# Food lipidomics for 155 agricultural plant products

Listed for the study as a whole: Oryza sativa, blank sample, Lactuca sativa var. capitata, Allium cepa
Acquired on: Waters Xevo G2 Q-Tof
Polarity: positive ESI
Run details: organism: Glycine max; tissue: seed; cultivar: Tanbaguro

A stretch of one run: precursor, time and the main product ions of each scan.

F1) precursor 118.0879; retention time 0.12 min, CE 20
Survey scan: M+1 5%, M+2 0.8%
[118.089,56]
[118.080,100]

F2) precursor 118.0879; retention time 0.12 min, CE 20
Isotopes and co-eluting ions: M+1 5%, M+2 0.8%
[118.088,100]
[118.080,35]

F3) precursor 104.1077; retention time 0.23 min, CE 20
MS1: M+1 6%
[104.106,100]
[104.082,17]

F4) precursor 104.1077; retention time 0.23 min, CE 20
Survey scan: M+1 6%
[104.116,49]
[104.108,100]

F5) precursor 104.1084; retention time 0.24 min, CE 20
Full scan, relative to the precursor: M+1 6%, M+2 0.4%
[104.112,100]
[100.083,36]

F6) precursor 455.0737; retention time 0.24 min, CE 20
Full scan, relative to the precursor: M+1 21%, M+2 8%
[255.076,62]
[195.680,27]
[189.074,66]
[112.893,100]

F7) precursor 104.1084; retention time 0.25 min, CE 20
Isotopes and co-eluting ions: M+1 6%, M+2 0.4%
[104.110,100]

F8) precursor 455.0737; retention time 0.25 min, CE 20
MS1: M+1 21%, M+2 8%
[255.063,100]
[235.095,46]
[205.081,41]
[149.055,46]
[139.035,57]

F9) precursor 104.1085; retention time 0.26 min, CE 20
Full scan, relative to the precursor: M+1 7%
[104.419,6]
[104.139,9]
[104.108,100]
[104.101,24]

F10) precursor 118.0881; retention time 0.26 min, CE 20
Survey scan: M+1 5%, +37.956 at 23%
[118.141,50]
[118.090,100]

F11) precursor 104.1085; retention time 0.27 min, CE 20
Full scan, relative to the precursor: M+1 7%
[104.109,100]
[104.084,14]

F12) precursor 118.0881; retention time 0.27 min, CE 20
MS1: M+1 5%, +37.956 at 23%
[118.090,95]
[118.081,100]

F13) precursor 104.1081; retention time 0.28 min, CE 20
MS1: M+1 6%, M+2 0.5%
[104.110,100]
[104.101,97]

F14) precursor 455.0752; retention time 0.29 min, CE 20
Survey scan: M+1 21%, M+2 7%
[237.060,100]
[226.248,67]

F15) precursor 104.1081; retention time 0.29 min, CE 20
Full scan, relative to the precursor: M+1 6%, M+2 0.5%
[104.107,100]

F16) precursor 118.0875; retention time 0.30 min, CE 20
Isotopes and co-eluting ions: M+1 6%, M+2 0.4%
[118.100,100]
[118.088,28]
[118.011,64]

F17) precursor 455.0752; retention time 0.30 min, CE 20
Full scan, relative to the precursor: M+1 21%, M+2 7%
[329.862,51]
[271.066,26]
[261.072,25]
[255.056,67]
[201.088,100]
[198.055,25]

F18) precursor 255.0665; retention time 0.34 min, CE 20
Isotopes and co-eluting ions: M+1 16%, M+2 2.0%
[255.067,100]
[228.084,5]
[227.072,12]
[209.058,5]
[199.079,46]
[199.064,35]
[197.062,3]
[182.079,5]
[181.063,45]
[172.086,3]
[157.069,9]
[157.057,10]
[153.073,5]
[152.065,16]
[151.059,3]
[149.029,4]
[143.088,4]
[138.035,3]
[137.025,32]
[137.012,10]
[133.030,5]
[129.076,5]
[128.063,10]
[127.051,5]
[121.093,4]
[121.029,4]
[119.050,5]
[119.039,13]

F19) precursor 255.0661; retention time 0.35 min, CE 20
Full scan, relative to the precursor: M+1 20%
[255.068,100]
[253.046,8]
[227.081,9]
[227.066,11]
[210.070,21]
[199.072,43]
[198.064,5]
[182.072,9]
[181.068,42]
[181.057,14]
[171.074,4]
[170.078,4]
[157.069,7]
[153.076,6]
[153.067,6]
[152.063,19]
[145.035,17]
[143.090,6]
[139.027,5]
[138.025,4]
[137.023,31]
[137.016,10]
[131.053,5]
[129.074,4]
[128.065,20]
[128.052,13]
[121.032,9]
[119.052,6]

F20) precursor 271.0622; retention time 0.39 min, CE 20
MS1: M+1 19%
[271.061,100]
[253.055,6]
[243.072,8]
[237.196,4]
[229.044,4]
[228.039,7]
[227.076,6]
[216.076,10]
[215.073,12]
[215.057,4]
[200.050,9]
[197.068,8]
[193.154,4]
[173.068,4]
[159.085,6]
[159.060,4]
[153.020,43]
[143.083,5]
[139.083,3]
[131.057,4]
[121.100,4]
[117.074,4]
[113.062,7]
[112.058,3]
[109.103,6]
[109.068,7]
[109.025,26]
[106.040,4]

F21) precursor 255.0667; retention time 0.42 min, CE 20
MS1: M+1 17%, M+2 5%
[226.037,9]
[214.055,5]
[211.082,7]
[202.089,5]
[199.076,9]
[199.067,17]
[197.063,11]
[185.055,5]
[181.066,26]
[171.054,8]
[169.119,4]
[169.086,100]
[165.075,4]
[161.090,6]
[159.115,6]
[150.035,8]
[149.045,29]
[137.032,5]
[137.021,20]
[123.081,4]
[114.953,9]
[113.061,4]
[110.106,28]
[107.053,9]

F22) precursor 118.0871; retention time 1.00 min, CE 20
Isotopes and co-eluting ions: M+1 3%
[118.092,39]
[118.083,100]

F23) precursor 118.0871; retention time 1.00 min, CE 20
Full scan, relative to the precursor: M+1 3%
[118.090,100]
[105.070,25]

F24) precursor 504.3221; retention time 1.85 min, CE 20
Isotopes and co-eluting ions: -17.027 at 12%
[488.292,6]
[487.310,7]
[487.285,15]
[436.993,5]
[432.234,27]
[431.235,50]
[376.179,15]
[375.169,100]
[375.105,4]
[320.114,11]
[319.110,43]
[264.055,6]
[263.051,31]

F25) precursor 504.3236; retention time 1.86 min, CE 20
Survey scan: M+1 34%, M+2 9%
[488.300,7]
[487.347,5]
[487.304,18]
[432.235,12]
[431.701,18]
[431.405,9]
[431.270,12]
[431.230,46]
[377.193,8]
[376.187,9]
[376.172,16]
[375.175,67]
[375.159,100]
[326.404,8]
[320.116,12]
[320.101,11]
[319.109,74]
[263.045,59]

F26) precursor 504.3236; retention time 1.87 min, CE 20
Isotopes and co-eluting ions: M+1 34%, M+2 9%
[488.305,10]
[488.286,5]
[487.289,23]
[432.248,5]
[432.223,4]
[431.235,53]
[431.189,7]
[377.171,5]
[376.176,22]
[376.158,12]
[375.169,100]
[320.127,5]
[320.106,4]
[319.107,65]
[263.061,20]
[263.045,36]
[263.029,12]

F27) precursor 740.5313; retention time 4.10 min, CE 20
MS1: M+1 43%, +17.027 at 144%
[740.521,5]
[601.508,12]
[600.506,42]
[599.503,100]
[263.235,5]
[109.101,4]

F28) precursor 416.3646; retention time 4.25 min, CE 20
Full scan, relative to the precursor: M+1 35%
[416.362,20]
[192.108,5]
[191.106,29]
[152.079,21]
[151.076,100]
[150.068,31]
[124.087,15]
[123.082,6]

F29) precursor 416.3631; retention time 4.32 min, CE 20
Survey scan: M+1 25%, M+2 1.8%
[377.734,5]
[191.121,8]
[191.105,14]
[175.066,10]
[173.102,6]
[152.094,6]
[152.083,6]
[152.075,11]
[151.081,34]
[151.074,100]
[150.066,29]
[149.022,12]
[123.075,4]
[101.060,8]

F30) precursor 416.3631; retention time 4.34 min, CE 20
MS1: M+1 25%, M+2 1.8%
[416.360,94]
[341.160,13]
[273.223,9]
[205.133,7]
[205.115,8]
[191.106,22]
[178.100,11]
[171.140,9]
[152.079,9]
[152.069,9]
[151.078,100]
[150.158,15]
[150.076,25]
[150.066,12]
[150.051,9]
[149.021,23]
[124.097,7]
[122.074,10]
[120.089,9]
[107.087,11]
[107.051,10]
[105.073,7]
[101.041,15]

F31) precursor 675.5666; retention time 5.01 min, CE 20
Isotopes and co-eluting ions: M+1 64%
[179.173,81]
[173.132,100]
[121.105,81]

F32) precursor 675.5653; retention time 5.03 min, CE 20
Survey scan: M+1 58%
[599.498,74]
[598.502,81]
[597.486,100]
[380.288,53]
[377.267,49]
[337.265,87]
[263.241,38]
[176.147,47]
[171.064,57]
[153.167,55]
[137.135,43]
[131.083,40]
[121.065,38]
[111.084,51]

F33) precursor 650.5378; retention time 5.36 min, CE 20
[634.526,5]
[615.482,7]
[574.478,8]
[573.483,36]
[572.343,7]
[378.273,28]
[378.248,5]
[377.269,100]
[377.234,9]
[357.277,7]
[356.291,7]
[355.286,27]
[355.269,23]
[318.258,15]
[318.243,5]
[317.244,5]
[261.236,17]
[261.218,20]
[243.218,5]
[187.144,4]
[163.152,5]
[145.109,5]
[135.118,8]
[133.099,5]
[121.099,6]
[117.060,13]
[109.101,15]
[107.087,9]

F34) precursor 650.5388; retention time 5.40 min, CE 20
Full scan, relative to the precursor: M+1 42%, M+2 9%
[636.579,18]
[616.490,9]
[574.482,8]
[573.487,8]
[442.499,5]
[378.291,5]
[378.103,5]
[377.270,76]
[356.281,21]
[355.307,5]
[355.284,35]
[262.227,9]
[261.217,50]
[244.232,8]
[203.168,4]
[177.166,5]
[175.151,4]
[173.135,7]
[171.122,4]
[161.165,5]
[161.132,100]
[159.119,5]
[159.111,7]
[139.112,4]
[135.113,21]
[123.112,14]
[109.106,6]
[107.078,14]

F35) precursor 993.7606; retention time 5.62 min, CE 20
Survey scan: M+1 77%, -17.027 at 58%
[977.741,5]
[613.465,4]
[599.492,7]
[598.498,17]
[598.467,16]
[598.446,9]
[597.485,84]
[577.517,4]
[576.501,52]
[575.505,80]
[575.487,31]
[574.497,32]
[574.462,7]
[573.488,100]
[307.278,9]
[306.279,98]
[305.263,17]
[305.253,7]
[304.262,86]
[283.282,14]
[282.279,78]
[239.232,11]

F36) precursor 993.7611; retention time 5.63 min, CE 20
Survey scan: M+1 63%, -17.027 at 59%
[977.749,4]
[976.753,7]
[976.695,7]
[599.502,5]
[598.539,4]
[598.492,15]
[597.489,36]
[590.308,8]
[577.513,8]
[577.492,4]
[576.511,37]
[575.496,92]
[574.490,36]
[573.486,100]
[307.282,22]
[306.278,73]
[305.279,6]
[305.264,13]
[304.264,87]
[283.297,4]
[283.278,8]
[282.275,36]
[109.103,5]

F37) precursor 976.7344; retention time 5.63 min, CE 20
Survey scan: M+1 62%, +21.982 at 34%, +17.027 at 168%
[598.495,9]
[597.491,12]
[597.466,15]
[578.036,4]
[577.516,6]
[576.510,26]
[575.505,100]
[574.498,26]
[574.473,13]
[573.615,4]
[573.495,54]
[573.475,23]
[572.944,16]
[307.300,4]
[307.273,11]
[306.294,16]
[306.279,77]
[305.265,12]
[304.265,99]
[283.285,4]
[282.287,16]
[282.273,13]
[184.069,5]

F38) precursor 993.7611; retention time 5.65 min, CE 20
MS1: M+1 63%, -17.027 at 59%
[977.716,5]
[976.738,7]
[598.498,7]
[598.459,4]
[597.489,12]
[577.496,6]
[576.506,32]
[575.507,94]
[574.488,28]
[573.488,74]
[307.284,15]
[307.265,5]
[306.280,72]
[305.270,18]
[304.264,100]
[282.288,5]
[282.274,20]

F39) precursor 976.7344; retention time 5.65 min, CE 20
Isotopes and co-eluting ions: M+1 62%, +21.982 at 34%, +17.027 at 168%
[599.500,5]
[598.484,14]
[597.484,18]
[577.500,5]
[576.511,36]
[575.506,86]
[574.482,27]
[573.484,54]
[307.285,14]
[306.281,53]
[306.265,22]
[305.269,17]
[304.263,100]
[282.284,24]
[110.100,12]

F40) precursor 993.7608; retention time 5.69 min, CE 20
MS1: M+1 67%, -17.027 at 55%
[598.475,7]
[597.488,5]
[577.505,15]
[576.505,47]
[575.505,100]
[574.484,39]
[573.486,71]
[307.285,6]
[306.279,66]
[305.273,14]
[304.261,87]
[282.283,8]

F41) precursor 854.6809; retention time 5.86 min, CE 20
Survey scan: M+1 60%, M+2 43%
[398.383,26]
[397.382,100]
[396.363,5]
[395.359,23]
[271.254,5]
[203.179,6]
[184.073,37]
[149.131,4]
[147.120,5]

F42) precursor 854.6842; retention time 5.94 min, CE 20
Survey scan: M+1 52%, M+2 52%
[854.682,7]
[597.502,6]
[405.081,5]
[398.385,31]
[397.384,94]
[396.371,12]
[303.218,11]
[247.248,5]
[247.221,4]
[243.216,5]
[237.152,17]
[203.185,11]
[193.199,6]
[185.083,6]
[184.073,100]
[175.153,7]
[161.135,6]
[158.087,7]
[151.152,7]
[148.133,9]
[147.118,10]
[129.058,17]

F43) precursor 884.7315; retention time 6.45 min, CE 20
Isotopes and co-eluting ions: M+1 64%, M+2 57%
[884.729,17]
[852.699,24]
[851.708,100]
[850.690,69]
[849.683,87]
[833.707,25]
[833.667,14]
[723.557,14]
[600.519,17]
[599.518,20]
[597.487,17]
[593.443,31]
[587.438,17]
[585.425,12]
[573.510,20]
[573.473,40]
[571.471,36]
[569.455,12]
[569.434,30]
[495.394,14]
[337.283,17]
[317.258,12]
[316.222,16]
[261.208,15]
[259.211,19]
[215.173,13]
[184.071,68]
[107.083,16]

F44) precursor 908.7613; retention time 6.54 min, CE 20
[892.700,12]
[875.689,28]
[856.731,18]
[855.736,12]
[803.581,20]
[618.520,58]
[617.511,100]
[614.479,10]
[613.479,33]
[612.475,9]
[611.464,42]
[600.490,19]
[599.503,29]
[598.501,28]
[597.502,17]
[597.477,32]
[596.471,10]
[595.498,10]
[593.510,16]
[593.448,17]
[589.458,16]
[576.507,18]
[575.517,29]
[575.492,32]
[319.265,10]
[175.150,15]
[161.139,10]
[147.115,12]

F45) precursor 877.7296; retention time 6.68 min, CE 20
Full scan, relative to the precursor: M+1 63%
[877.723,100]
[765.598,3]
[604.556,4]
[601.511,2]
[600.226,2]
[598.476,5]
[598.455,3]
[597.500,6]
[597.477,6]
[579.448,12]
[541.466,3]
[525.485,2]
[523.457,2]
[464.409,2]
[339.301,6]
[330.265,2]
[317.242,2]
[286.258,2]
[271.249,5]
[265.261,3]
[259.194,6]
[227.180,2]
[205.205,2]
[177.164,4]
[151.142,6]
[143.136,2]
[127.116,3]
[109.097,3]

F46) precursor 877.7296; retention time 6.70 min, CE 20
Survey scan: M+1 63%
[877.721,100]
[861.744,8]
[841.751,5]
[765.592,9]
[746.801,4]
[613.482,3]
[601.534,6]
[598.463,6]
[598.392,4]
[597.490,26]
[596.477,4]
[595.483,4]
[543.955,3]
[541.470,6]
[541.434,4]
[523.454,5]
[502.337,5]
[499.383,5]
[485.353,3]
[389.282,4]
[384.350,4]
[372.365,12]
[337.268,3]
[285.216,3]
[241.186,3]
[163.116,3]
[135.121,5]
[133.104,3]

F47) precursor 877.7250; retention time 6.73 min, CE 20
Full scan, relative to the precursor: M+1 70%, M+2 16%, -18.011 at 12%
[877.722,100]
[737.585,5]
[697.529,5]
[613.504,10]
[605.489,6]
[601.523,6]
[598.482,9]
[597.505,13]
[597.476,11]
[597.181,5]
[596.487,14]
[595.475,8]
[527.400,8]
[447.356,6]
[427.368,6]
[417.291,7]
[399.322,9]
[357.312,5]
[354.276,5]
[337.290,10]
[337.266,10]
[328.271,14]
[259.196,5]
[235.152,9]
[175.154,5]
[161.128,6]
[133.102,6]
[123.115,5]

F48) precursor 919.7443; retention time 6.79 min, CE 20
[917.699,32]
[883.758,29]
[882.751,55]
[882.720,21]
[727.479,21]
[640.515,31]
[640.485,42]
[639.511,48]
[639.485,100]
[637.464,30]
[635.459,12]
[622.493,19]
[621.511,26]
[621.482,11]
[618.529,12]
[603.509,47]
[602.508,63]
[601.505,65]
[601.479,30]
[505.420,13]
[339.281,19]
[321.242,32]
[320.258,12]
[263.244,13]
[245.218,14]
[138.144,13]
[137.143,15]
[124.121,16]

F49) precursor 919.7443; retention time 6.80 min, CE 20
[919.732,100]
[903.511,2]
[883.757,5]
[883.679,1]
[882.753,8]
[880.723,1]
[642.522,1]
[641.527,1]
[641.501,1]
[640.526,2]
[640.492,4]
[639.499,8]
[621.478,1]
[603.555,1]
[603.504,1]
[602.511,5]
[601.505,5]
[600.500,2]
[599.492,1]
[511.462,1]
[337.254,1]
[322.246,1]
[321.245,3]
[321.231,3]
[318.271,1]
[262.228,2]
[245.232,1]
[176.146,1]

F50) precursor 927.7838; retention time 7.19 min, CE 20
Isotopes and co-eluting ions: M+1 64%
[895.771,37]
[881.731,23]
[879.751,27]
[851.724,32]
[630.510,36]
[616.513,38]
[615.530,56]
[614.477,34]
[613.519,22]
[601.558,28]
[601.506,100]
[600.537,22]
[597.478,47]
[591.500,20]
[555.463,26]
[500.376,21]
[362.305,21]
[317.291,20]
[315.239,24]
[305.251,30]
[279.229,22]
[264.244,26]
[263.236,52]
[259.200,26]
[222.147,30]
[189.158,24]
[184.068,19]
[173.128,29]

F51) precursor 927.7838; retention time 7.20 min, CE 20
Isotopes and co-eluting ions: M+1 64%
[927.786,41]
[913.708,9]
[912.792,8]
[894.745,15]
[893.734,10]
[891.942,9]
[881.742,11]
[881.660,100]
[878.714,11]
[852.719,10]
[782.644,7]
[629.492,8]
[616.516,9]
[615.464,7]
[614.512,8]
[613.482,6]
[601.534,15]
[601.499,33]
[600.521,17]
[599.485,18]
[594.284,10]
[562.981,8]
[533.445,8]
[449.360,11]
[384.716,10]
[277.222,7]
[243.206,9]
[195.117,7]
